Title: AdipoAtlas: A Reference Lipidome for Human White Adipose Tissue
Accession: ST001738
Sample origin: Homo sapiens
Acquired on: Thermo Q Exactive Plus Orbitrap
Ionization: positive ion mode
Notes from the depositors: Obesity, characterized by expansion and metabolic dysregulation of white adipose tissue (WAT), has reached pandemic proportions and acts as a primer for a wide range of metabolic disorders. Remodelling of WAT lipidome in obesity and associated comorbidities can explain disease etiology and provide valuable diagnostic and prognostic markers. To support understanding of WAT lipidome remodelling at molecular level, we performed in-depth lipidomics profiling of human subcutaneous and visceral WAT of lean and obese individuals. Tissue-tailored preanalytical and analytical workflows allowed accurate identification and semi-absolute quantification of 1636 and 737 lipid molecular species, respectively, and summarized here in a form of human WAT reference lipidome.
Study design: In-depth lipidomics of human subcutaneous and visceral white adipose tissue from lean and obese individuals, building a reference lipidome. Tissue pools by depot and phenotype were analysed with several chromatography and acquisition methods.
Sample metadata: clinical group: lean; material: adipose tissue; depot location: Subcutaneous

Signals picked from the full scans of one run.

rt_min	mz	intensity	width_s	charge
23.12	844.738	1.3e7	12	1
23.16	214.090	2.6e8	36	-
23.30	158.027	1.9e7	3	1
23.30	216.085	1.2e7	64	1
23.43	158.027	1.8e7	10	-
23.54	158.027	1.8e7	8	-
23.59	820.738	7.9e7	10	1
23.59	825.693	7.5e6	13	1
23.62	794.722	2.9e7	9	1
23.66	100.076	6.8e6	35	-
23.67	846.753	8.5e7	10	1
23.67	872.769	5.7e7	11	1
23.67	851.709	9.3e6	16	1
23.73	898.785	2.5e7	9	1
23.73	877.724	7.7e6	15	1
23.75	158.027	1.8e7	4	-
23.84	834.754	7.4e6	8	1
23.88	214.089	2.7e8	63	-
23.88	158.027	1.9e7	10	1
23.88	216.085	1.2e7	15	-
23.99	216.085	1.2e7	7	-
24.00	924.800	7.6e6	9	1
24.02	158.027	1.9e7	10	-
24.08	853.724	8.6e6	11	1
24.12	848.769	1.7e8	9	1
24.16	900.800	8.4e7	10	1
24.16	822.754	7.4e7	9	1
24.16	876.791	3.4e7	13	1
24.18	216.085	1.1e7	6	-
24.20	874.785	1.8e8	13	1
24.23	879.740	1.2e7	21	1
24.23	796.738	9.8e6	8	1
24.26	158.027	1.8e7	8	1
24.26	216.085	1.2e7	10	-
24.39	862.785	1.1e7	10	1
24.39	888.801	6.5e6	11	1
24.48	216.085	1.2e7	7	-
24.49	158.027	1.9e7	8	-
24.57	216.085	1.2e7	6	-
24.58	907.771	1.1e7	10	1
24.65	158.027	1.8e7	13	-
24.68	902.816	1.2e8	11	1
24.68	905.826	2.8e7	9	1
24.69	881.756	1.3e7	14	1
24.73	876.801	2.4e8	11	1
24.77	216.085	1.1e7	6	-
24.79	850.785	8.0e7	9	1
24.80	100.076	6.4e6	9	-
24.81	216.085	1.1e7	3	-
24.84	824.769	6.6e6	11	1
24.86	158.027	1.9e7	8	-
24.96	214.089	2.7e8	37	-
25.07	100.076	6.9e6	11	-
25.23	158.027	2.0e7	11	1
25.24	100.076	6.2e6	9	-
25.28	100.076	6.1e6	2	-
25.29	930.847	9.3e6	12	1
25.35	158.027	1.8e7	3	-
25.37	158.027	1.7e7	2	-
25.41	904.832	3.7e7	11	1
25.41	909.787	1.0e7	13	1
25.44	906.838	7.2e6	11	-
25.51	878.816	2.1e7	11	1
25.55	158.027	1.9e7	7	-
25.58	883.772	6.1e6	13	1
25.60	231.116	9.8e6	534	-
25.61	214.090	2.7e8	6	-
25.61	158.027	1.7e7	3	1
25.66	100.076	6.5e6	11	-
25.69	158.027	1.9e7	5	-
25.70	214.090	2.7e8	17	-
25.70	216.085	1.3e7	109	1
25.73	158.027	1.9e7	5	-
25.79	100.076	6.4e6	8	1
25.81	158.027	1.8e7	4	-
25.87	158.027	1.8e7	3	-
25.91	100.076	6.8e6	6	-
25.95	158.027	1.7e7	4	-
25.99	100.076	6.9e6	11	-
26.00	214.090	2.6e8	13	-
26.13	100.076	7.0e6	3	-
26.18	214.090	2.7e8	12	-
26.18	158.027	2.0e7	17	-
26.26	158.027	1.8e7	4	-
26.32	158.027	1.8e7	3	-
26.36	100.076	7.1e6	3	-
26.47	214.090	2.7e8	14	-
26.47	158.027	1.9e7	6	-
26.62	214.090	2.7e8	3	-
26.62	158.027	2.0e7	6	1
26.67	216.085	1.2e7	2	-
26.70	214.090	2.6e8	5	-
26.70	158.027	1.8e7	5	1
26.70	216.085	1.2e7	14	-
26.79	158.027	1.8e7	2	-
26.80	214.090	2.7e8	7	-
26.87	214.090	2.6e8	4	-
26.87	158.027	1.8e7	5	1
26.90	158.027	1.8e7	3	1
26.92	100.076	7.0e6	8	-
27.01	216.085	1.1e7	7	-
27.02	214.090	2.6e8	6	-
27.02	158.027	1.8e7	8	-
27.07	100.076	7.3e6	16	1
27.13	158.027	1.9e7	5	-
27.18	214.090	2.6e8	14	-
27.18	158.027	1.9e7	6	1
27.26	158.027	1.8e7	5	-
27.35	158.027	1.7e7	2	-
27.42	215.093	3.0e7	534	-
27.42	216.085	1.2e7	38	1
27.42	141.000	6.2e6	4	-
27.45	100.076	7.0e6	17	-
27.47	144.982	1.0e7	8	-
27.52	144.982	4.9e7	3	-
27.52	146.980	3.3e7	3	1
27.53	186.044	6.5e6	3	-
27.54	164.013	1.7e7	3	-
27.54	125.986	1.1e7	3	-
27.55	103.956	1.7e7	4	-
27.58	186.044	1.4e7	9	1
27.58	145.017	7.9e6	5	1
27.58	205.075	6.3e6	8	1
27.60	125.986	1.9e7	3	-
27.60	121.966	1.7e7	4	-
27.60	158.027	1.3e7	3	-
27.62	144.982	2.9e8	5	-
27.62	146.980	1.7e8	7	-
27.63	167.013	8.0e6	11	-
27.63	100.076	6.6e6	4	-
27.64	125.986	1.9e7	8	1
27.66	103.956	5.3e7	2	-
27.66	158.027	1.1e7	4	-
27.67	144.982	4.2e8	5	-
27.67	100.076	6.4e6	6	-
27.68	164.013	3.2e7	13	-
27.68	121.966	2.6e7	5	-
27.68	166.011	1.4e7	10	-
27.69	146.980	1.9e8	5	-
27.69	123.965	1.3e7	2	-
27.70	145.985	1.8e7	6	1
27.71	103.956	6.2e7	5	1
27.72	144.982	4.0e8	4	-
27.75	144.982	3.9e8	7	1
27.75	121.966	2.6e7	5	-
27.76	103.956	5.3e7	3	-
27.76	105.954	2.4e7	4	-
27.77	100.076	6.9e6	7	-
27.77	146.980	1.8e8	8	-
27.79	103.956	5.0e7	5	-
27.81	103.956	5.6e7	5	-
27.82	147.984	6.3e6	3	-
27.84	121.966	2.2e7	8	-
27.85	103.956	4.1e7	6	-
27.85	105.954	1.7e7	3	-
27.85	145.985	1.3e7	15	-
27.85	123.965	8.9e6	15	-
27.85	158.027	7.5e6	5	-
27.89	105.954	1.6e7	2	1
27.90	146.980	1.1e8	6	-
27.91	144.982	2.3e8	4	-
27.94	103.956	3.0e7	2	-
27.97	103.956	2.9e7	2	-
27.99	144.982	1.9e8	4	-
27.99	103.956	1.9e7	2	-
27.99	100.076	7.0e6	8	-
28.01	121.966	9.7e6	3	-
28.04	144.982	1.5e8	5	-
28.09	103.956	1.7e7	2	-
28.11	144.982	1.2e8	7	1
28.16	103.956	1.4e7	6	-
28.17	158.027	7.3e6	3	-
28.19	100.076	6.1e6	5	-
28.21	158.027	6.1e6	3	-
28.26	103.956	1.1e7	5	-
28.29	146.980	3.5e7	8	1
28.35	144.982	7.1e7	3	1
28.35	103.956	9.0e6	3	-
28.37	103.956	8.4e6	6	-
28.39	144.982	6.4e7	4	-
28.41	146.980	2.9e7	9	-
28.43	100.076	6.4e6	2	1
28.44	144.982	6.0e7	4	-
28.54	100.076	6.2e6	5	-
28.58	158.027	6.7e6	12	-
28.61	144.982	4.8e7	9	-
28.67	158.027	6.9e6	3	-
28.71	146.980	1.7e7	7	-
28.73	158.027	6.4e6	2	-
28.74	144.982	3.6e7	6	-
28.77	158.027	7.0e6	8	1
28.80	146.980	1.5e7	3	-
28.84	144.982	3.4e7	4	1
28.88	144.982	3.2e7	5	-
28.89	158.027	6.5e6	6	-
28.92	146.980	1.3e7	2	-
28.98	146.980	1.3e7	7	-
29.00	144.982	2.7e7	7	-
29.01	158.027	6.3e6	7	1
29.10	146.980	1.1e7	4	-
